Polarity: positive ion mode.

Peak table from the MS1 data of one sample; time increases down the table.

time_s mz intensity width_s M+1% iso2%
9 186.958 4.7e1 16 - -
16 158.004 7.7e1 15 - -
22 130.008 3.7e1 5 - -
23 118.945 3.8e1 21 - -
28 128.952 6.2e1 26 - -
30 117.937 3.9e1 13 - -
31 186.958 4.2e1 17 - -
31 118.943 3.4e1 14 - -
31 130.008 3.2e1 9 - -
31 135.948 3.0e1 12 - -
38 143.960 3.8e1 26 - -
41 112.113 5.7e1 4 - -
42 129.138 8.0e1 5 - -
42 130.970 4.5e1 4 - -
43 100.026 7.4e1 4 - -
43 524.906 7.0e1 3 - -
43 313.921 6.0e1 4 - -
43 525.903 5.8e1 3 - -
43 255.942 4.0e1 5 - -
43 130.019 3.6e1 3 - -
43 152.039 3.5e1 5 - -
43 514.882 3.4e1 3 - -
43 109.961 3.4e1 3 - -
43 786.824 3.3e1 4 - -
43 115.990 3.1e1 5 - -
43 201.976 1.2e2 3 - -
43 656.865 1.2e2 3 - -
43 268.949 1.2e2 3 - -
43 428.898 1.2e2 4 - -
43 556.855 1.2e2 3 - -
43 655.867 1.1e2 3 - -
43 400.904 1.0e2 3 - -
43 427.901 9.6e1 3 - -
43 239.968 9.5e1 4 - -
43 328.899 9.0e1 4 - -
43 670.837 9.0e1 3 - -
43 657.863 8.8e1 4 - -
43 414.888 8.8e1 4 - -
43 412.919 8.4e1 3 - -
43 671.840 8.0e1 4 - -
43 558.864 7.7e1 3 - -
43 672.841 7.6e1 3 - -
43 526.904 6.9e1 3 - -
43 149.955 6.8e1 4 - -
43 110.266 6.7e1 4 - -
43 411.926 6.6e1 3 - -
43 222.909 5.8e1 3 - -
43 572.839 5.7e1 2 - -
43 399.909 5.6e1 3 - -
43 296.948 5.6e1 4 - -
43 416.876 5.1e1 4 - -
43 466.866 4.7e1 3 - -
43 129.026 4.5e1 4 - -
43 110.313 4.3e1 3 - -
43 674.842 3.5e1 2 - -
43 659.850 3.4e1 3 - -
43 898.798 3.2e1 3 - -
43 116.987 3.1e1 4 - -
44 384.924 1.2e2 4 - -
44 183.965 1.1e2 4 - -
44 398.906 1.1e2 4 - -
44 410.924 1.0e2 3 - -
44 542.880 1.0e2 4 - -
44 263.937 8.7e1 4 30 85
44 151.954 5.4e1 3 - -
44 644.858 5.0e1 2 - -
44 686.825 5.0e1 3 - -
44 238.885 4.4e1 3 - -
44 344.874 4.1e1 4 - -
44 123.042 7.5e1 4 - -
44 105.005 5.6e1 4 - -
47 274.874 1.0e2 2 - -
47 462.769 1.2e2 3 - -
47 442.798 1.1e2 3 - -
47 952.548 1.0e2 4 - -
47 207.894 9.2e1 2 - -
47 780.645 7.2e1 3 - -
48 1038.502 9.7e1 3 - -
48 1065.500 6.1e1 4 - -
50 101.071 9.8e1 3 - -
50 424.893 8.6e1 2 - -
50 429.077 5.5e1 3 - -
51 104.359 6.8e1 2 - -
51 105.113 9.8e1 4 - -
52 102.056 5.0e1 4 - -
52 247.058 3.0e1 4 - -
53 301.043 4.8e1 3 - -
54 353.085 8.0e1 3 - -
54 605.020 4.8e1 4 - -
55 323.078 8.3e1 3 - -
55 293.062 4.6e1 4 - -
55 117.074 1.0e2 3 - -
56 541.135 1.1e2 2 - -
56 725.201 1.1e2 3 - -
56 203.152 6.7e1 2 - -
56 432.169 5.6e1 3 - -
56 517.231 4.3e1 3 - -
56 365.102 1.2e2 3 - -
56 263.018 1.2e2 7 - -
56 263.088 9.7e1 7 - -
56 136.045 8.9e1 2 - -
56 702.270 8.4e1 3 - -
56 1163.305 7.4e1 3 - -
56 836.130 6.9e1 3 - -
56 652.246 5.7e1 2 - -
56 1126.345 5.0e1 2 - -
56 576.095 5.0e1 3 - -
56 109.029 4.1e1 2 - -
56 817.285 3.9e1 3 - -
56 385.086 3.6e1 4 - -
56 115.040 3.5e1 4 - -
57 256.083 1.2e2 2 - -
57 177.042 1.1e2 3 - -
57 141.019 1.1e2 2 - -
57 738.160 1.0e2 3 - -
57 124.040 9.5e1 2 - -
57 396.043 6.2e1 5 - -
57 577.105 5.1e1 3 - -
57 482.105 5.0e1 6 - -
57 129.020 4.4e1 4 - -
57 225.015 4.2e1 5 - -
57 651.235 3.9e1 4 - -
57 805.192 3.4e1 4 - -
57 495.016 1.2e2 9 - -
57 573.078 5.7e1 3 - -
57 433.018 3.7e1 3 - -
57 572.074 3.2e1 3 - -
59 230.994 6.4e1 7 - -
59 531.072 3.3e1 4 - -
62 460.197 3.7e1 5 - -
65 263.014 4.0e1 6 - -
65 193.930 3.0e1 16 - -
71 230.984 6.3e1 4 - -
72 229.953 6.2e1 5 - -
73 141.019 8.8e1 5 - -
73 177.041 8.0e1 7 - -
73 271.984 3.9e1 3 - -
73 405.983 3.8e1 4 - -
73 131.037 3.1e1 7 - -
73 124.040 4.7e1 3 - -
73 256.084 4.3e1 5 - -
74 130.967 3.5e1 20 - -
78 219.098 6.0e1 3 - -
79 158.963 5.7e1 17 - -
79 272.112 3.1e1 2 - -
80 128.952 4.6e1 30 - -
80 113.965 7.4e1 30 11 11
80 233.060 4.2e1 3 - -
81 340.084 3.7e1 6 - -
82 304.048 6.4e1 4 - -
82 130.970 3.3e1 9 - -
83 335.010 3.5e1 4 - -
83 454.991 3.2e1 7 - -
84 287.973 4.8e1 4 - -
84 412.957 3.3e1 8 - -
84 336.004 3.1e1 4 - -
84 360.042 5.0e1 8 - -
84 576.012 3.6e1 4 - -
85 639.120 4.9e1 6 - -
85 976.202 3.6e1 2 - -
85 175.123 3.0e1 6 - -
85 1079.088 3.7e1 6 - -
86 1080.090 5.7e1 8 61 61
86 707.088 3.5e1 7 - -
87 133.033 7.4e1 5 - -
87 340.079 7.3e1 6 - -
87 692.036 3.3e1 5 - -
87 150.060 1.0e2 6 - -
87 251.069 9.4e1 6 - -
87 667.123 5.4e1 9 - -
87 308.518 3.2e1 4 - -
88 705.084 1.2e2 8 - -
88 162.023 8.5e1 9 - -
88 721.051 6.0e1 5 31 -
88 478.027 3.3e1 6 - -
88 233.059 1.1e2 8 - -
88 158.005 3.0e1 4 - -
89 340.082 7.8e1 6 - -
89 478.036 3.6e1 4 - -
90 482.107 5.5e1 5 - -
91 482.102 7.3e1 9 - -
91 128.954 3.3e1 6 - -
92 1023.158 5.5e1 6 43 30
93 415.960 5.7e1 10 - -
94 336.002 3.7e1 7 - -
94 626.005 3.1e1 6 51 -
94 412.958 5.0e1 11 - -
94 695.034 4.5e1 4 - -
95 810.955 3.1e1 9 - -
95 304.044 8.9e1 19 - -
96 248.953 3.3e1 6 - -
96 640.120 5.1e1 7 - -
97 677.073 7.1e1 10 - -
97 1053.092 5.3e1 6 - -
97 1054.080 5.0e1 5 - -
97 302.067 4.2e1 10 - -
97 1102.077 3.5e1 5 - -
97 693.038 1.1e2 6 35 42
97 576.012 8.5e1 9 - -
97 1052.071 8.4e1 4 - -
97 692.036 7.1e1 8 - -
97 397.993 6.5e1 11 - -
97 719.079 5.1e1 7 32 -
97 454.988 4.0e1 13 - -
97 1051.073 3.7e1 3 - -
98 693.045 1.1e2 5 - -
98 663.080 9.1e1 10 39 -
98 677.082 8.4e1 4 - -
98 413.962 8.4e1 21 - -
98 450.026 3.6e1 4 - -
98 315.995 3.1e1 5 - -
99 790.015 3.3e1 4 - -
99 790.025 4.1e1 11 - -
100 336.005 3.6e1 4 - -
101 130.967 3.0e1 4 - -
101 211.967 5.2e1 5 - -
102 229.977 3.7e1 5 - -
102 256.965 3.1e1 4 - -
102 211.962 5.0e1 5 - -
103 228.969 5.7e1 5 - -
103 256.129 3.9e1 5 - -
106 145.932 3.3e1 9 - -
108 158.961 1.2e2 4 - -
110 173.141 6.6e1 2 - -
113 308.085 8.2e1 5 - -
113 484.118 8.1e1 4 - -
113 312.133 7.5e1 2 - -
114 136.077 9.5e1 3 - -
114 355.071 3.4e1 4 - -
114 147.046 3.9e1 3 - -
114 113.025 3.4e1 4 - -
116 158.003 7.8e1 18 - -
117 186.959 5.5e1 24 - -
117 414.160 4.4e1 3 - -
118 102.014 4.2e1 20 - -
120 128.952 6.0e1 24 - -
121 138.093 6.4e1 4 - -
122 307.087 3.5e1 5 - -
123 164.076 3.9e1 2 - -
123 116.071 3.1e1 3 - -
124 133.108 4.3e1 3 - -
125 392.117 4.2e1 4 - -
130 145.931 3.0e1 21 - -
130 130.968 8.0e1 29 - -
131 342.141 8.7e1 2 - -
131 158.004 8.1e1 9 - -
131 186.957 4.9e1 5 - -
133 684.180 4.4e1 4 - -
133 723.075 4.2e1 3 - -
133 1511.268 3.4e1 4 - -
133 1467.175 1.0e2 5 - -
133 1469.179 7.4e1 4 51 -
133 1224.168 6.9e1 4 - -
133 1600.787 6.6e1 3 72 -
133 1137.203 6.0e1 5 - -
133 1747.858 3.0e1 3 - -
134 1122.164 1.1e2 2 - -
134 587.198 9.5e1 4 - -
134 705.110 8.9e1 5 - -
134 1144.134 8.6e1 2 - -
134 1867.283 7.8e1 4 106 -
134 1093.127 7.3e1 4 - -
134 1466.191 6.5e1 4 - -
134 1496.238 6.0e1 4 66 -
134 1707.357 5.5e1 3 - -
134 1839.240 5.3e1 3 - -
134 1510.245 5.3e1 4 - -
134 1430.292 5.2e1 3 - -
134 276.088 5.0e1 4 - -
134 1517.184 4.7e1 4 61 -
134 132.230 4.6e1 3 - -
134 1437.232 4.3e1 4 - -
134 1454.236 4.0e1 3 - -
134 1641.297 3.9e1 3 - -
134 1748.329 3.9e1 3 - -
134 932.062 3.9e1 5 92 -
134 1575.180 3.6e1 3 - -
134 1933.854 3.6e1 3 - -
134 1333.317 3.6e1 2 - -
134 1748.822 3.4e1 3 - -
134 1432.274 3.3e1 2 - -
134 1559.817 3.3e1 3 - -
134 1174.096 3.2e1 4 - -
134 1885.316 3.1e1 3 - -
134 1639.763 3.1e1 3 86 109
134 145.052 8.8e1 4 - -
134 456.156 6.9e1 4 - -
134 1548.148 5.5e1 4 - -
134 1549.128 4.8e1 3 - -
134 1841.243 4.6e1 4 67 -
134 1601.271 4.5e1 4 104 -
134 276.092 4.1e1 7 - -
134 127.040 3.7e1 4 - -
134 1226.162 3.7e1 4 - -
135 1467.194 9.9e1 4 - -
135 851.108 6.2e1 5 - -
135 932.074 4.5e1 4 80 -
135 590.031 9.6e1 6 28 25
135 1064.178 6.5e1 3 45 45
135 1145.123 5.1e1 5 - -
135 801.032 3.7e1 3 - -
135 381.005 3.5e1 6 - -
136 332.057 9.4e1 6 - -
136 478.052 3.7e1 5 - -
136 720.064 1.1e2 3 - -
136 426.971 5.4e1 5 - -
136 479.057 4.0e1 3 - -
136 948.097 3.0e1 3 - -
137 318.058 9.9e1 6 - -
137 458.960 3.3e1 7 - -
138 318.063 9.7e1 5 - -
138 349.018 4.2e1 3 - -
140 286.142 3.8e1 6 - -
141 178.128 4.6e1 4 - -
141 130.011 3.4e1 4 - -
142 224.078 6.7e1 2 - -
142 386.127 5.6e1 4 - -
142 174.096 5.0e1 2 - -
142 146.061 8.4e1 3 - -
144 180.065 8.3e1 3 - -
145 508.155 5.3e1 2 - -
146 709.167 1.2e2 2 36 -
146 181.055 1.1e2 2 - -
146 381.062 1.1e2 3 - -
146 740.121 9.8e1 2 63 -
146 577.070 7.6e1 2 - -
146 367.065 7.4e1 3 - -
146 135.049 7.1e1 3 - -
146 197.048 6.3e1 3 - -
146 164.071 4.9e1 2 - -
146 547.111 4.8e1 2 - -
146 182.977 3.0e1 11 - -
146 117.037 1.1e2 2 7 -
146 396.019 1.1e2 3 - -
146 163.043 8.3e1 2 - -
147 143.035 3.7e1 4 - -
148 138.055 8.6e1 3 - -
148 247.131 1.2e2 3 - -
150 320.022 7.0e1 3 - -
150 365.052 4.0e1 3 - -
150 130.010 4.1e1 13 - -
150 111.021 3.5e1 14 - -
151 508.145 4.4e1 3 - -
151 443.163 3.8e1 2 - -
152 127.041 1.2e2 3 - -
152 109.028 5.2e1 2 - -
152 343.011 4.2e1 2 - -
152 223.055 3.5e1 3 - -
152 599.161 3.3e1 2 - -
152 327.048 5.5e1 4 - -
154 121.085 8.3e1 3 - -
155 550.277 7.6e1 2 - -
158 128.952 8.1e1 46 - -
158 102.016 3.7e1 17 - -
158 358.093 3.1e1 6 - -
159 158.083 7.5e1 5 - -
160 711.224 3.2e1 4 - -
160 429.131 4.2e1 3 - -
162 186.959 7.1e1 28 - -
163 141.960 1.1e2 62 - -
163 102.012 3.4e1 3 - -
165 282.980 6.2e1 4 - -
169 453.060 1.2e2 3 - -
169 402.149 3.8e1 3 - -
169 174.970 3.1e1 2 - -
170 240.091 4.2e1 3 - -
170 220.086 4.5e1 3 - -
170 189.119 3.0e1 3 - -
171 449.226 1.1e2 3 - -
172 102.013 4.1e1 7 - -
175 193.147 5.8e1 3 - -
176 362.035 7.7e1 2 - -
176 332.076 6.3e1 3 - -
176 308.116 5.4e1 2 - -
178 154.991 3.0e1 4 - -
179 111.021 4.1e1 33 - -
182 186.959 7.6e1 16 - -
182 239.150 4.4e1 3 - -
185 475.981 4.1e1 2 - -
185 180.053 3.7e1 3 - -
187 392.154 3.8e1 5 - -
187 186.958 7.4e1 9 - -
187 102.014 4.5e1 22 - -
189 117.091 5.9e1 3 - -
189 483.209 1.1e2 2 - -
191 111.981 3.4e1 6 - -
191 130.968 9.8e1 63 - -
192 186.960 7.0e1 6 - -
194 191.035 6.0e1 3 - -
197 128.951 7.3e1 10 10 -
198 158.004 1.0e2 62 - -
198 186.958 7.3e1 4 - -
200 798.141 1.2e2 2 - -
200 550.041 1.1e2 4 - -
200 960.200 9.3e1 2 - -
200 234.100 9.0e1 4 - -
200 532.069 7.4e1 3 - -
200 438.120 6.5e1 4 - -
200 420.106 3.9e1 2 - -
200 234.035 3.4e1 3 - -
